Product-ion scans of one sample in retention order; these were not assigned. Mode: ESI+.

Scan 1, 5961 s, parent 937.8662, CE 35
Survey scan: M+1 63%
#mass	Rel. Int.
920.295	5
849.861	4
747.906	6
724.531	4
685.478	7
669.372	5
641.834	7
607.482	4
596.477	6
449.153	8
435.272	18
431.236	35
417.180	100
295.237	5

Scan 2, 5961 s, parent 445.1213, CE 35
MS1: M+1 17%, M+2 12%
#mass	Rel. Int.
429.148	100
427.721	8
426.509	22
407.079	19
401.428	13
389.069	13
371.881	17
341.141	13
283.088	8
274.329	7
269.178	9
203.226	7
193.144	6
191.090	10

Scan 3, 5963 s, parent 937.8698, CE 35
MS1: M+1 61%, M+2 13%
#mass	Rel. Int.
920.051	31
919.212	16
902.086	6
860.942	5
848.882	6
685.613	14
669.436	6
626.732	5
555.533	5
475.562	5
435.133	10
431.146	35
417.217	100
283.079	6

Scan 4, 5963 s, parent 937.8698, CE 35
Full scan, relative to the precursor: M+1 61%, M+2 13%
#mass	Rel. Int.
893.799	10
775.871	4
685.799	19
669.179	5
591.609	5
449.150	10
435.187	33
433.243	7
432.180	4
431.121	54
418.087	18
417.221	100
331.234	5
308.720	4

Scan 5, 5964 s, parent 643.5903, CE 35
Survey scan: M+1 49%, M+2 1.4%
#mass	Rel. Int.
632.453	16
628.834	14
627.715	100
626.922	27
615.017	16
609.555	82
599.555	32
596.611	16
583.410	18
544.531	16
541.334	16
443.207	19
391.373	16
369.420	29

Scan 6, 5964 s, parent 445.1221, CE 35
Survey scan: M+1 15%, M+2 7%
#mass	Rel. Int.
435.355	21
429.126	31
427.476	100
426.353	59
409.472	30
407.034	14
404.472	17
401.311	32
371.910	51
370.883	20
227.114	15
209.933	17
192.167	19
191.129	31

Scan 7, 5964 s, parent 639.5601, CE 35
#mass	Rel. Int.
622.484	2
621.510	73
611.655	19
593.143	4
576.372	3
406.910	58
389.350	100
387.250	11
373.287	4
371.396	20
369.364	8
339.404	2
311.302	4
249.271	6

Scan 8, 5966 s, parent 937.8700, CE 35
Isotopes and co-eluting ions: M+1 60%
#mass	Rel. Int.
920.113	6
836.028	6
723.624	5
688.533	7
458.899	6
448.167	6
435.210	23
434.251	8
433.445	13
432.161	12
431.161	65
429.044	6
418.323	19
417.134	100

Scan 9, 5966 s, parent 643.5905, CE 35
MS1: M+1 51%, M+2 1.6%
#mass	Rel. Int.
635.877	12
628.027	100
625.967	9
613.388	13
604.113	15
601.655	24
599.391	38
574.571	12
573.418	14
509.407	12
395.137	12
365.452	17
223.937	11
218.932	13

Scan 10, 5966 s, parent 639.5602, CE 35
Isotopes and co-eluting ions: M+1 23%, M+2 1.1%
#mass	Rel. Int.
621.534	74
611.515	28
603.385	3
593.372	3
407.255	29
406.651	24
389.335	100
387.217	14
371.400	14
369.334	11
326.975	3
312.962	3
204.976	4
191.081	4

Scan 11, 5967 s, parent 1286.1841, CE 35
#mass	Rel. Int.
1268.439	66
998.773	100
849.216	61

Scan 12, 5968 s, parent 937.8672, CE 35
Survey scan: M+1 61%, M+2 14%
#mass	Rel. Int.
921.839	4
920.605	10
896.448	5
873.102	4
794.035	5
685.434	8
668.869	5
639.597	5
449.329	16
435.466	5
433.366	7
431.310	58
418.341	15
417.218	100

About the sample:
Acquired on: LTQ-FT (Thermo Fisher Scientific)
Sample: blank injection
Study: LC-MS analysis of parsley
